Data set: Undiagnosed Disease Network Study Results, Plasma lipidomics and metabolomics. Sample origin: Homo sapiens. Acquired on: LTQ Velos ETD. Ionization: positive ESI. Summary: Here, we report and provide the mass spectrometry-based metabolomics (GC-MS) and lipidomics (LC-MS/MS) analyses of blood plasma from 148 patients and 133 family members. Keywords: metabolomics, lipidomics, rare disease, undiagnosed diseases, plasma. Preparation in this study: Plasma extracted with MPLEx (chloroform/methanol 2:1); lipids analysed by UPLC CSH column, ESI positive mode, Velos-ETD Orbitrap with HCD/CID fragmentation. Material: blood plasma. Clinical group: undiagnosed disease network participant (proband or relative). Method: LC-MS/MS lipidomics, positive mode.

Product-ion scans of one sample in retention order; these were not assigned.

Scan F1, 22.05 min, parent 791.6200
125.000	37
184.074	999
185.077	297
186.078	200

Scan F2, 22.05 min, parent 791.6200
184.044	999
185.024	320
186.039	147
526.385	23
576.590	37
732.649	25
761.401	22
762.149	63
781.891	41
782.612	27

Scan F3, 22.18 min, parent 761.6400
184.006	999
185.000	273
186.082	102
637.603	42
742.534	28
743.591	156

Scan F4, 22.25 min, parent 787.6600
184.015	999
185.014	228
186.072	68
768.659	41
769.689	214

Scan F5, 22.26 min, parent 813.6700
184.053	999
185.068	280
186.106	72
794.712	50
795.658	232

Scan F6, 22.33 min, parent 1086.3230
267.060	114
281.015	298
282.024	123
341.012	219
354.994	999
356.052	450
371.068	113
372.079	106
429.039	687
430.104	196
445.082	113
503.095	475
504.020	406
577.159	143
1037.149	195
1038.201	733
1052.194	321
1069.653	107

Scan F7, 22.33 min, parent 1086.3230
267.011	101
281.058	256
298.922	64
324.971	35
340.954	135
355.056	999
359.044	74
371.091	117
415.074	57
428.999	617
445.015	149
503.008	522
519.210	84
577.060	101
1036.043	220
1037.155	471
1051.058	245
1068.059	48

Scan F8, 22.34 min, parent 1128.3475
421.100	174
498.355	999
499.364	179
501.443	144
563.154	153
694.205	141
764.465	152
807.554	257
808.520	532
809.548	141
940.940	141
946.885	148
989.541	203
1038.141	263
1085.788	202
1094.897	167
1110.684	339
1111.840	418

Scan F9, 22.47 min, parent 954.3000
163.060	41
207.069	27
223.064	53
237.079	999
238.080	231
239.076	192
311.098	52

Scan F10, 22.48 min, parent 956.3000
163.060	47
207.068	28
223.064	50
224.064	21
225.058	24
237.079	999
238.080	429
239.076	450
240.077	88
241.072	24
311.098	36
312.099	22
313.095	38

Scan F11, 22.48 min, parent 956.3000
237.027	111
238.030	50
239.041	66
683.227	28
684.166	27
685.178	48
905.439	54
906.414	240
907.168	999

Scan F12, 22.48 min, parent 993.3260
283.080	55
374.157	144
429.435	68
587.338	314
606.581	118
707.327	78
718.412	58
818.901	266
840.286	145
844.784	75
893.288	252
933.830	376
955.811	102
956.508	87
957.559	81
974.927	488
975.732	999
976.556	365

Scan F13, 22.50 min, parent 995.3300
547.385	335
621.249	147
630.384	720
713.090	169
807.858	999
827.607	303
837.837	357
859.692	822
875.443	311
893.763	431
910.522	519
931.603	389
937.376	160
977.833	537

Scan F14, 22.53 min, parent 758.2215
147.066	170
149.045	648
184.074	102
207.033	93
221.085	502
225.043	291
239.095	155
281.052	999
285.010	126
299.062	730
326.966	111
341.018	733
344.977	160
355.071	499
359.029	536
415.038	664
429.089	198
475.004	78

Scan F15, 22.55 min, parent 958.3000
120.966	83
237.080	999
238.080	524
239.076	808
240.078	236
241.072	156
313.103	75
374.208	175
606.495	122
704.471	95
942.242	152
943.237	89

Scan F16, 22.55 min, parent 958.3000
237.077	61
238.109	58
239.058	85
240.054	28
313.115	21
685.170	35
686.159	20
687.229	25
703.409	24
704.490	51
821.689	26
895.144	21
907.625	72
908.455	220
909.174	999

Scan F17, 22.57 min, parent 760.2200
149.045	953
221.085	625
225.043	382
281.051	999
282.052	378
283.049	465
299.062	778
301.060	335
341.018	607
342.018	304
343.016	489
355.070	398
357.068	336
359.029	462
361.027	338
415.037	365
416.038	294
417.036	545

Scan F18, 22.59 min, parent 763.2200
149.045	528
184.073	999
221.085	330
281.052	436
282.052	440
283.049	718
284.049	408
299.062	307
301.059	512
343.016	395
344.016	378
357.068	402
358.068	349
417.035	391
418.035	483
419.033	341
638.585	903
639.589	388

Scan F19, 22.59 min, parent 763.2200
184.048	175
281.045	466
282.058	433
283.035	818
284.021	411
285.024	241
430.090	151
431.056	361
432.043	410
433.053	280
434.054	150
504.196	171
505.119	491
506.074	650
507.057	636
508.040	424
638.565	999
639.568	377

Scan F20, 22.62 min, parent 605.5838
299.213	833
300.153	27
345.385	32
346.288	801
569.671	56
570.486	999
588.420	983

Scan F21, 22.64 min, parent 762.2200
281.068	674
282.092	560
283.061	999
284.036	266
285.143	175
299.120	141
301.098	194
343.049	181
430.144	174
431.129	549
432.092	231
433.112	422
502.991	140
504.121	234
505.081	899
506.075	541
507.067	844
638.555	368

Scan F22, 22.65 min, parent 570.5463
121.017	46
123.022	50
134.912	105
137.071	105
149.028	76
150.996	41
158.166	35
163.023	47
172.073	40
207.089	67
225.081	542
254.212	307
271.235	122
272.220	999
299.158	486
328.239	170
496.466	87
553.342	69

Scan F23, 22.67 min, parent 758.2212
147.066	188
149.045	626
167.056	82
207.032	96
221.085	495
225.043	280
239.095	167
281.051	999
285.010	121
299.062	682
326.966	112
341.018	722
344.977	160
355.070	500
359.029	554
415.037	650
429.089	207
475.004	98

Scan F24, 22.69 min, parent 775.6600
184.009	999
185.024	276
186.019	87
651.627	27
756.691	51
757.617	201

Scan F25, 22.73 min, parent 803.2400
120.966	66
125.000	21
145.998	22
164.008	156
184.073	999
185.077	73
186.078	32
307.299	31
491.255	55
639.571	28
661.553	84
662.558	36
759.531	239
760.535	111

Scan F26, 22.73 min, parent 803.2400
184.009	320
184.998	37
186.063	20
414.181	100
491.246	35
509.139	46
661.497	117
662.478	47
679.490	92
680.444	46
759.397	999
760.425	501

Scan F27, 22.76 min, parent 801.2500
184.031	999
185.003	149
782.623	228
783.665	50

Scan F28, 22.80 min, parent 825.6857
184.015	999
642.678	29
765.627	160
766.538	356
795.778	50
807.600	267

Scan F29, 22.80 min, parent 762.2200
146.982	175
149.045	54
151.042	22
184.073	335
221.085	28
281.052	44
282.051	27
283.048	47
294.315	62
299.062	35
301.059	31
343.015	34
357.067	21
361.024	29
417.034	30
598.593	41
616.604	22
638.585	999

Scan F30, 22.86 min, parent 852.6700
125.000	43
184.073	999
185.077	206
186.078	68
